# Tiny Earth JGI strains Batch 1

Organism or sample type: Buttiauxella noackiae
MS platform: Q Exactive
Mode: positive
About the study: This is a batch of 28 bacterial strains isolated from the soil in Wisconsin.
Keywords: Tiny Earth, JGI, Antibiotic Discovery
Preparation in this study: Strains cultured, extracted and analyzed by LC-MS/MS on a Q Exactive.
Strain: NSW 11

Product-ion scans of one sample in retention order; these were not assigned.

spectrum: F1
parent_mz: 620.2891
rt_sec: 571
mz_values: [70.0671,71.0705,72.0828,84.0466,84.0830,86.0986,120.0833,129.1049,183.1528,226.1227,229.1588,230.1177]
intensity_values: [100,5,11,4,6,12,8,5,5,5,6,11]

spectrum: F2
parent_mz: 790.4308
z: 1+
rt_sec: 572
mz_values: [70.0673,71.0706,72.0830,84.0468,86.0988,98.0626,101.0735,110.0740,115.0894,120.0836,155.0849,183.1532,199.1121,217.1382,226.1234,227.1075,229.1595,344.1884]
intensity_values: [100,4,9,6,11,4,6,8,7,14,6,7,6,7,9,7,6,8]

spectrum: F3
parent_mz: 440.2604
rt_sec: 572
mz_values: [70.0672,71.0705,72.0828,84.0467,84.0830,86.0987,116.0732,120.0835,129.1050,183.1530,229.1591,230.1179]
intensity_values: [100,4,12,4,5,13,4,8,4,5,23,19]

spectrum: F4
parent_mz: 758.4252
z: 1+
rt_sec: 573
mz_values: [70.0674,72.0830,84.0468,86.0989,101.0736,110.0741,115.0894,120.0837,183.1534,199.1123,212.1077,217.1384,226.1236,227.1077,229.1597,244.1344,344.1889,428.2231]
intensity_values: [100,8,5,9,6,8,5,15,7,5,10,6,10,7,21,5,8,7]

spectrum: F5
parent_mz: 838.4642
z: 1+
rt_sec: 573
mz_values: [70.0673,72.0830,86.0988,115.0894,120.0836,136.0787,155.0849,183.1533,199.1121,215.1437,217.1382,226.1234,227.1075,229.1595,230.1182,244.1342,245.1338,344.1885]
intensity_values: [100,7,13,6,12,5,9,11,8,6,11,13,11,9,6,5,6,13]

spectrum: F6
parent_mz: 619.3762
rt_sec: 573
mz_values: [70.0672,71.0705,72.0828,84.0466,84.0830,86.0986,115.0891,120.0834,129.1049,183.1529,212.1071,226.1229,229.1590,230.1178]
intensity_values: [100,5,10,4,6,11,4,7,5,5,5,7,10,15]

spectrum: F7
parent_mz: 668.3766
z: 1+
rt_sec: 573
mz_values: [70.0674,72.0831,86.0989,101.0737,110.0741,115.0895,120.0838,155.0851,183.1535,212.1078,217.1385,226.1238,227.1078,229.1599,244.1346,245.1341,344.1890,428.2232]
intensity_values: [100,9,11,5,8,5,16,7,9,8,8,9,6,21,7,5,7,7]

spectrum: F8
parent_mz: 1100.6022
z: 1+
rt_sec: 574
mz_values: [86.0990,110.0742,115.0896,120.0839,136.0790,155.0852,183.1536,217.1386,226.1239,229.1600,230.1189,235.1244,245.1343,252.1400,337.2310,365.2265,428.2236,594.3380]
intensity_values: [53,37,29,63,51,91,100,47,98,58,69,32,38,35,75,46,58,42]

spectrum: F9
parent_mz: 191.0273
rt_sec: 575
mz_values: [70.0673,71.0706,72.0829,86.0987,98.9778,116.0733,116.9886,118.0890,120.0835,129.1051]
intensity_values: [100,4,38,41,41,41,8,13,7,9]

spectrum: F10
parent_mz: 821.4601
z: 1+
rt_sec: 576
mz_values: [70.0673,72.0830,86.0988,115.0894,120.0836,136.0787,155.0849,169.1373,183.1533,199.1121,215.1437,217.1382,226.1235,227.1075,229.1595,244.1343,245.1339,344.1885]
intensity_values: [100,7,13,6,11,5,7,5,8,7,6,9,11,9,7,5,6,10]

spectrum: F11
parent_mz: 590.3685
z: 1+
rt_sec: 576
mz_values: [70.0672,71.0705,72.0828,84.0467,84.0830,86.0987,120.0834,127.0893,129.1050,226.1230,229.1591,230.1179]
intensity_values: [100,4,9,4,5,9,8,4,5,5,12,15]

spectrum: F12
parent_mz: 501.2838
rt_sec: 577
mz_values: [70.0672,71.0706,72.0828,86.0987,120.0835,127.0894,129.1050,155.0847,229.1591,230.1179]
intensity_values: [100,4,10,11,6,4,5,6,17,20]

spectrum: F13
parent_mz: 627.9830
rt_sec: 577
mz_values: [70.0672,71.0705,72.0828,84.0466,84.0830,86.0987,115.0891,120.0834,129.1049,226.1227,230.1177]
intensity_values: [100,4,11,5,6,11,4,7,5,5,12]

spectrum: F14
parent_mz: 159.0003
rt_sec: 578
mz_values: [70.0672,72.0829,86.0987,98.9778,101.0108,116.0732,116.9885,118.0889,120.0834,129.1050,132.9610,140.1462,149.0264,158.9997]
intensity_values: [73,42,30,100,5,38,18,14,5,5,6,5,4,6]

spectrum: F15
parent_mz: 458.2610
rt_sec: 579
mz_values: [70.0673,71.0705,72.0828,84.0831,86.0987,120.0835,129.1051,229.1592,230.1180]
intensity_values: [100,4,10,4,10,7,4,24,21]

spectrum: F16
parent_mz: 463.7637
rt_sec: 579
mz_values: [70.0672,71.0704,72.0827,86.0986,116.0731,120.0833,127.0892,129.1049,155.0845,226.1228,229.1589,230.1177]
intensity_values: [100,4,11,12,4,8,5,6,6,4,31,31]

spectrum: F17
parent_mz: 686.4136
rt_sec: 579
mz_values: [70.0672,71.0705,72.0828,84.0466,86.0987,101.0734,110.0738,115.0892,120.0834,155.0846,183.1529,217.1378,226.1229,229.1590,244.1338]
intensity_values: [100,4,10,6,11,5,8,5,15,4,5,5,6,7,5]

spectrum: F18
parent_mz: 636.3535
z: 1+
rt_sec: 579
mz_values: [70.0672,71.0705,72.0828,84.0466,84.0830,86.0986,110.0737,115.0891,120.0833,129.1049,226.1228,230.1177]
intensity_values: [100,4,11,5,7,10,4,5,7,5,7,15]

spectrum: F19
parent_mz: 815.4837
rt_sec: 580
mz_values: [70.0673,72.0829,86.0988,110.0739,115.0893,120.0835,136.0786,155.0848,169.1371,183.1532,199.1120,215.1435,217.1380,226.1233,227.1073,229.1593,244.1340,344.1883]
intensity_values: [100,8,13,5,6,12,6,8,7,9,6,7,9,12,8,10,7,9]

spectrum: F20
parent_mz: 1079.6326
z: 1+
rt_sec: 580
mz_values: [86.0989,110.0741,115.0895,120.0837,136.0789,155.0851,183.1534,217.1384,226.1237,229.1598,230.1186,235.1241,245.1337,252.1398,337.2307,365.2263,428.2232,594.3374]
intensity_values: [60,32,30,57,46,85,100,44,91,81,68,32,36,36,79,49,66,48]

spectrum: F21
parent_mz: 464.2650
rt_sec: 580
mz_values: [70.0672,71.0705,72.0828,84.0830,86.0986,120.0834,127.0893,129.1049,229.1590,230.1178]
intensity_values: [100,4,10,4,11,8,6,5,29,25]

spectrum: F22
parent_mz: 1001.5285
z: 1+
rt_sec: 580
mz_values: [70.0673,84.0831,86.0988,101.0735,115.0894,120.0836,129.1052,155.0849,183.1532,197.1328,198.1280,226.1234,229.1595,230.1183,337.2303,339.2096,428.2227,468.2548]
intensity_values: [100,15,18,10,20,13,11,12,17,8,12,68,16,10,9,18,9,16]

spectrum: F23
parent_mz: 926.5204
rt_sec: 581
mz_values: [70.0673,72.0830,84.0831,86.0988,115.0893,120.0836,155.0849,169.1373,183.1532,215.1436,217.1382,226.1234,229.1595,230.1183,244.1341,337.2303,339.2096,428.2226]
intensity_values: [100,8,8,17,11,13,15,12,16,11,8,34,15,10,8,10,9,8]

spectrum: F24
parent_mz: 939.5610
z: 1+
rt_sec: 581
mz_values: [70.0673,84.0831,86.0988,115.0893,120.0836,129.1051,155.0848,169.1372,183.1532,215.1436,217.1381,226.1233,229.1594,230.1183,337.2302,339.2095,428.2224,468.2547]
intensity_values: [100,10,18,13,13,8,16,9,18,9,9,42,15,10,11,11,8,9]

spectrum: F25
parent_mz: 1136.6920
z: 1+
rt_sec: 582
mz_values: [86.0989,120.0837,136.0788,155.0850,169.1374,183.1534,217.1384,226.1237,229.1597,230.1186,245.1337,252.1398,337.2306,365.2262,428.2232,530.3090,594.3374,1136.6908]
intensity_values: [43,48,54,100,30,91,45,97,97,65,37,35,76,44,54,32,51,39]

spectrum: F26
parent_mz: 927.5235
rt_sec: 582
mz_values: [70.0673,72.0829,84.0831,86.0988,115.0893,120.0836,136.0786,155.0848,169.1372,183.1532,197.1327,215.1436,217.1381,226.1233,229.1594,230.1183,337.2301,339.2095]
intensity_values: [100,8,8,16,10,12,10,15,14,16,9,12,8,31,19,10,10,8]

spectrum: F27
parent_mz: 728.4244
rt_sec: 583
mz_values: [56.0514,70.0672,71.0705,72.0828,84.0466,86.0987,98.0625,101.0734,104.0553,110.0738,115.0892,120.0834,183.1530,226.1230,229.1591,244.1338]
intensity_values: [4,100,4,11,8,9,5,7,5,11,6,15,4,7,6,5]

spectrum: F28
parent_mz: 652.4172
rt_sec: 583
mz_values: [70.0671,71.0704,72.0827,84.0465,84.0829,86.0986,110.0737,115.0891,120.0833,129.1048,226.1227,229.1587,230.1175]
intensity_values: [100,4,11,5,6,10,4,5,7,5,7,5,14]

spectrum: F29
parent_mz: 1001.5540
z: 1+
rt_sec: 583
mz_values: [70.0673,84.0831,86.0988,115.0893,120.0836,136.0787,155.0849,169.1372,183.1532,197.1328,198.1280,215.1436,226.1234,229.1595,337.2302,339.2096,428.2227,468.2549]
intensity_values: [100,13,17,17,12,13,15,13,17,13,10,11,58,25,11,16,10,15]

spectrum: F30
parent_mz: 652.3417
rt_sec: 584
mz_values: [70.0675,72.0832,84.0833,86.0990,101.0738,110.0742,115.0896,120.0839,129.1055,183.1536,213.0921,217.1387,226.1239,229.1600,230.1190,244.1348,383.2374,428.2236]
intensity_values: [100,10,5,10,4,5,6,9,6,6,5,5,13,12,30,6,4,6]
